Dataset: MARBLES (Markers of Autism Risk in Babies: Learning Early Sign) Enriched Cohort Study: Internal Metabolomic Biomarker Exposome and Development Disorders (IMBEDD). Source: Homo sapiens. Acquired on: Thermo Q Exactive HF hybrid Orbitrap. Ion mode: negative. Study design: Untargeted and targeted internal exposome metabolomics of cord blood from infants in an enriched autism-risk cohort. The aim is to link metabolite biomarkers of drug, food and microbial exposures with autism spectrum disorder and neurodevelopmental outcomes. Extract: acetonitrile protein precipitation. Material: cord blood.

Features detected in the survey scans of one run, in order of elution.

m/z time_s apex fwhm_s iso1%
117.211 20 2.4e5 3 -
97.960 20 1.3e5 4 -
270.926 20 5.9e4 2 -
334.880 20 5.8e4 4 -
156.916 20 5.1e4 3 -
232.561 20 3.9e4 4 -
180.922 20 3.5e4 1 -
247.078 20 2.8e4 5 -
284.037 20 2.4e4 2 -
106.006 20 2.3e4 3 -
231.052 21 6.4e5 5 22
174.938 21 4.6e5 3 -
118.942 21 2.8e5 6 -
238.892 21 2.5e5 4 -
180.973 21 2.4e5 6 -
336.859 21 1.9e5 3 -
176.003 21 1.4e5 2 -
142.983 21 1.3e5 3 -
344.999 21 1.3e5 5 -
117.232 21 1.2e5 2 -
196.924 21 1.2e5 2 -
114.933 21 1.1e5 3 -
254.073 21 1.1e5 4 29
192.948 21 1.0e5 3 -
344.006 21 9.5e4 4 -
354.994 21 8.7e4 5 -
478.791 21 8.3e4 3 -
218.906 21 7.8e4 3 -
456.808 21 7.6e4 3 -
253.065 21 6.9e4 5 -
202.904 21 6.8e4 4 -
239.965 21 6.1e4 2 -
452.850 21 6.1e4 4 -
255.080 21 5.7e4 4 -
468.841 21 5.1e4 3 -
441.963 21 5.0e4 3 -
328.861 21 5.0e4 4 -
117.169 21 4.2e4 3 -
226.922 21 4.1e4 7 -
378.844 21 3.9e4 4 -
155.108 21 3.7e4 2 -
274.868 21 3.7e4 3 -
252.915 21 3.5e4 2 -
522.754 21 3.5e4 2 -
434.827 21 3.5e4 2 -
210.905 21 3.2e4 1 -
411.033 21 3.2e4 6 -
576.759 21 3.2e4 2 -
253.083 21 3.1e4 3 -
175.937 21 2.8e4 2 -
274.897 21 2.8e4 3 -
594.782 21 2.8e4 3 -
282.086 21 2.8e4 2 -
232.884 21 2.5e4 4 -
412.844 21 2.3e4 2 -
113.937 21 2.3e4 2 -
245.067 21 6.4e5 4 23
238.078 21 2.8e5 5 21
225.060 21 1.9e5 4 37
260.874 21 1.7e5 4 -
154.919 21 1.3e5 5 -
358.841 21 1.3e5 3 -
356.862 21 1.1e5 4 -
254.917 21 1.1e5 4 -
314.877 21 9.3e4 3 -
284.897 21 7.7e4 4 -
500.772 21 5.8e4 2 -
348.999 21 5.4e4 4 -
360.895 21 5.1e4 4 -
141.990 21 4.8e4 11 -
178.942 21 4.8e4 6 -
173.987 21 4.1e4 4 -
166.944 21 3.9e4 2 -
463.945 21 3.7e4 2 -
598.741 21 3.6e4 2 -
338.855 21 3.3e4 2 -
316.869 21 3.2e4 2 -
258.056 21 3.0e4 2 -
305.052 21 3.0e4 2 -
195.927 21 2.9e4 1 -
458.802 21 2.6e4 3 -
449.132 21 2.6e4 2 -
620.724 21 2.4e4 1 -
222.906 21 2.2e4 6 -
247.083 21 2.1e5 4 37
240.084 21 1.6e5 4 27
304.054 21 1.6e5 4 32
117.190 21 1.0e5 2 -
232.935 21 9.9e4 4 -
247.073 21 9.3e4 3 28
314.890 21 8.5e4 6 -
221.084 21 7.6e4 4 38
389.051 21 7.5e4 4 -
287.612 21 7.0e4 4 37
176.901 21 6.7e4 6 -
244.060 21 5.4e4 4 -
304.900 21 5.2e4 5 -
142.991 21 5.0e4 12 -
402.805 21 4.3e4 3 -
273.080 21 4.1e4 4 -
294.910 21 3.3e4 2 -
232.078 21 3.1e4 3 -
117.211 21 3.0e5 3 -
288.620 21 9.8e4 3 47
232.050 21 6.4e4 3 -
236.912 21 6.2e4 7 -
223.054 21 5.2e4 4 -
196.886 21 4.7e4 3 -
117.170 21 4.7e4 2 -
117.216 21 4.3e4 3 -
411.983 21 4.2e4 6 -
208.974 21 3.9e4 4 -
292.894 21 3.2e4 5 -
344.492 21 2.9e4 2 -
145.051 21 2.6e4 3 -
376.279 21 2.2e4 1 -
186.930 22 3.4e5 3 -
157.087 22 1.0e5 17 -
117.191 22 9.8e4 6 -
180.943 22 6.3e4 6 -
417.996 22 4.3e4 4 -
302.055 22 4.1e4 4 -
294.537 22 3.5e4 3 -
303.233 22 3.3e4 7 -
131.035 22 3.2e4 2 -
199.171 22 3.1e4 5 -
377.034 22 2.5e4 2 -
279.615 22 3.5e5 3 30
117.212 22 2.5e5 6 -
232.060 22 2.1e5 5 -
117.233 22 1.3e5 3 -
117.214 22 9.8e4 2 -
95.952 22 9.5e4 3 -
282.918 22 8.7e4 4 -
316.532 22 6.6e4 5 -
225.070 22 6.4e4 2 -
117.193 22 5.4e4 2 -
117.215 22 4.7e4 2 -
280.612 22 4.6e4 2 -
137.046 22 3.4e4 7 -
91.009 22 2.9e4 5 -
296.041 22 2.8e4 3 -
272.889 22 2.6e4 6 -
296.850 22 2.5e4 3 -
197.119 22 2.3e4 3 -
433.015 22 2.3e4 1 -
90.019 22 2.3e4 2 -
144.046 22 1.0e5 12 -
248.961 22 7.6e4 4 -
157.124 22 4.1e4 13 -
141.018 22 4.0e4 7 -
353.996 22 3.5e4 6 -
299.038 22 2.3e4 3 -
314.069 22 2.2e4 3 -
382.877 22 2.2e4 7 -
180.973 22 1.9e5 5 -
117.207 22 5.2e4 1 -
468.836 22 4.3e4 1 -
137.036 22 3.1e4 2 -
318.832 22 2.8e4 5 -
297.244 22 2.8e4 2 -
228.970 22 2.6e4 1 -
316.537 22 2.4e4 2 -
122.033 22 2.4e4 3 -
171.067 22 2.3e4 2 -
117.209 23 8.0e4 4 -
318.036 23 5.9e4 4 -
89.019 23 5.0e4 2 -
96.967 23 4.6e4 2 -
165.020 23 2.7e4 4 -
417.018 23 2.7e4 1 -
136.041 23 2.6e4 4 -
426.998 23 2.6e4 1 -
211.134 23 2.4e4 2 -
335.505 23 2.4e4 6 -
294.871 23 2.3e4 4 -
141.986 23 1.7e5 2 -
142.983 23 1.1e5 7 -
303.109 23 1.1e5 3 33
295.041 23 4.3e4 5 -
282.252 23 2.6e4 3 -
288.122 23 2.5e4 4 -
144.067 23 2.5e4 4 -
310.902 23 3.0e4 3 -
319.034 23 2.9e4 2 -
146.025 23 2.5e4 5 -
295.112 24 5.9e4 3 -
277.145 24 3.7e4 3 -
173.119 24 2.4e4 2 -
96.970 24 2.7e5 1 -
317.036 24 6.3e4 5 -
286.951 24 4.2e4 5 -
174.947 24 3.5e4 5 -
321.033 24 3.2e4 5 -
117.236 24 2.9e4 2 -
140.997 24 2.4e4 17 -
208.935 24 1.0e5 5 -
210.932 24 4.4e4 4 -
118.952 24 3.4e4 5 -
537.169 24 2.3e4 3 -
141.986 24 1.6e5 6 -
141.017 24 5.8e4 12 -
152.939 24 4.2e4 5 -
248.914 24 2.2e4 4 -
117.213 25 1.5e5 2 -
117.234 25 7.3e4 3 -
98.972 25 2.6e4 3 -
442.018 25 2.4e4 4 -
190.955 25 1.2e5 4 -
154.948 25 4.8e4 6 -
92.928 25 3.6e4 3 -
142.950 25 3.5e4 5 -
100.986 26 3.5e4 4 -
174.955 26 3.3e4 5 -
145.051 26 2.2e4 3 -
134.973 26 1.3e5 5 -
173.958 26 5.3e4 6 -
96.976 26 4.2e4 6 -
144.976 26 3.6e4 5 -
180.927 26 3.4e4 4 -
117.193 26 3.2e4 2 -
232.945 26 2.3e4 2 -
154.062 26 2.3e4 2 -
152.978 26 2.0e5 4 -
256.927 26 6.0e4 4 -
286.934 26 3.6e4 4 -
184.950 26 3.4e4 4 -
162.960 26 2.4e4 3 -
208.921 26 4.4e4 5 -
140.956 26 4.2e4 6 -
258.943 26 3.6e4 5 -
188.940 26 3.3e4 3 -
228.932 26 2.8e4 4 -
95.980 27 5.8e4 7 -
505.989 27 4.3e4 6 -
357.030 27 3.7e4 1 -
448.980 27 5.0e4 3 -
399.007 27 3.0e4 1 -
433.015 27 2.5e4 2 -
335.048 28 1.6e5 3 15
419.000 28 7.6e4 2 -
309.049 28 5.2e4 3 -
468.983 28 3.7e4 2 -
514.988 28 3.5e4 2 -
146.961 28 2.3e4 1 -
397.018 28 2.7e5 2 12
447.001 28 1.9e5 2 -
155.002 28 1.6e5 9 -
493.006 28 6.5e4 2 -
703.035 28 4.1e4 1 -
292.474 28 3.6e4 2 -
374.914 28 2.9e4 2 -
255.060 28 2.8e4 2 -
340.524 28 2.6e4 1 -
191.020 28 6.1e5 1 -
425.019 28 3.6e5 3 -
377.025 28 1.9e5 3 31
340.022 28 1.3e5 2 -
240.089 28 9.2e4 1 -
237.049 28 7.8e4 1 -
665.087 28 6.4e4 2 -
407.008 28 3.5e4 2 -
388.016 28 3.5e4 1 -
419.026 28 3.4e4 1 -
516.031 28 2.9e4 1 -
314.069 29 1.7e5 3 -
212.006 29 8.8e4 2 -
743.053 29 8.6e4 2 -
505.040 29 6.9e4 2 -
174.956 29 1.1e5 2 -
160.025 29 5.6e4 1 -
335.035 29 1.2e5 3 -
644.109 29 1.1e5 1 -
256.237 29 6.1e4 3 -
117.190 29 4.0e5 2 -
721.071 29 3.6e5 3 22
165.014 29 1.5e5 2 -
606.160 29 8.0e4 2 -
98.967 30 1.4e5 1 -
627.128 30 1.2e5 1 -
806.822 30 9.9e4 2 -
307.079 30 8.7e4 1 -
698.279 30 1.3e5 2 -
223.556 30 1.2e5 1 -
351.998 30 5.0e4 2 -
117.233 30 3.7e5 1 -
117.169 30 3.1e5 3 -
232.094 30 2.1e5 1 -
304.054 30 1.5e5 1 -
163.999 30 1.4e5 4 -
117.188 30 4.9e5 3 -
264.952 30 4.1e5 8 -
336.160 30 2.7e5 2 -
681.053 30 1.8e5 1 -
731.821 30 1.7e5 3 -
332.027 30 9.8e4 2 -
239.076 31 4.1e5 3 -
187.073 31 2.4e5 3 -
245.085 31 2.2e5 2 -
287.105 31 2.1e5 2 -
661.255 31 1.8e5 2 -
239.018 31 1.1e5 4 -
259.339 31 1.1e5 2 -
311.107 31 1.0e5 3 -
674.036 31 9.1e4 3 -
232.522 31 6.6e4 3 -
296.617 31 3.3e5 2 -
259.343 31 3.0e5 5 -
989.110 31 2.4e5 4 -
262.070 31 2.4e5 1 -
255.582 31 2.2e5 2 -
280.622 31 1.7e5 3 -
110.537 31 9.7e4 2 -
1274.359 31 9.4e4 2 -
379.029 31 3.1e5 3 -
287.625 31 2.9e5 3 -
224.123 31 2.9e5 6 -
238.041 31 2.8e5 1 -
285.990 31 2.7e5 2 -
207.068 31 2.6e5 1 -
731.320 31 2.4e5 3 -
953.169 31 1.4e5 2 -
1205.304 31 1.3e5 2 -
255.125 31 9.3e4 2 -
290.087 31 8.2e4 2 -
494.050 31 5.7e5 4 32
221.039 31 4.7e5 2 -
220.076 31 4.3e5 2 -
270.121 31 3.7e5 4 -
321.543 31 3.3e5 5 -
288.114 31 3.1e5 3 -
203.068 31 3.0e5 4 -
123.043 31 2.5e5 2 -
132.954 31 2.2e5 4 -
1243.252 31 1.9e5 2 -
288.122 31 1.8e5 4 -
261.062 31 1.7e5 4 -
230.050 31 1.7e5 3 -
236.044 31 1.6e5 3 -
134.895 31 1.0e5 2 -
117.217 32 5.4e5 4 -
156.523 32 3.5e5 3 -
328.163 32 2.6e5 3 -
266.520 32 2.6e5 3 -
96.942 32 2.1e5 4 -
263.632 32 2.1e5 3 -
223.036 32 1.9e5 3 -
254.063 32 1.8e5 3 -
348.999 32 1.2e5 3 -
271.349 32 1.0e5 2 -
244.996 32 8.2e4 2 -
230.089 32 5.9e5 4 -
222.092 32 4.4e5 3 -
165.010 32 3.7e5 1 -
237.097 32 2.2e5 2 -
96.978 32 2.2e5 5 -
142.975 32 1.2e5 3 -
381.077 32 1.1e5 3 -
129.039 32 1.0e5 2 -
247.078 32 6.5e5 4 -
179.056 32 6.3e5 1 -
184.986 32 4.1e5 2 -
353.011 32 3.9e5 5 -
365.084 32 3.6e5 6 -
295.112 32 3.4e5 4 -
312.953 32 3.2e5 4 -
232.078 32 2.9e5 4 -
278.607 32 2.8e5 3 -
1227.278 32 2.5e5 1 -
321.094 32 2.1e5 4 -
663.063 32 2.1e5 3 -
292.118 32 2.1e5 4 -
246.147 32 1.0e5 3 -
117.194 32 6.1e5 1 -
263.131 32 5.4e5 4 -
486.061 32 5.4e5 4 -
240.057 32 5.2e5 3 -
304.054 32 3.3e5 3 -
268.105 32 3.2e5 6 -
246.567 32 3.2e5 3 -
347.004 32 3.1e5 6 -
337.021 32 2.7e5 5 -
585.180 33 4.2e5 2 -
475.578 33 4.0e5 2 -
504.094 33 3.7e5 3 -
310.559 33 3.5e5 1 -
215.097 33 3.3e5 3 -
212.079 33 3.2e5 3 -
224.000 33 3.2e5 10 -
937.185 33 3.1e5 3 -
321.966 33 3.1e5 3 -
295.622 33 2.9e5 2 -
262.621 33 2.8e5 3 -
244.078 33 2.6e5 2 -
400.152 33 2.6e5 2 -
331.995 33 1.4e5 3 -
239.076 33 5.9e5 2 -
405.029 33 5.6e5 4 -
259.010 33 4.9e5 2 -
697.778 33 4.6e5 5 -
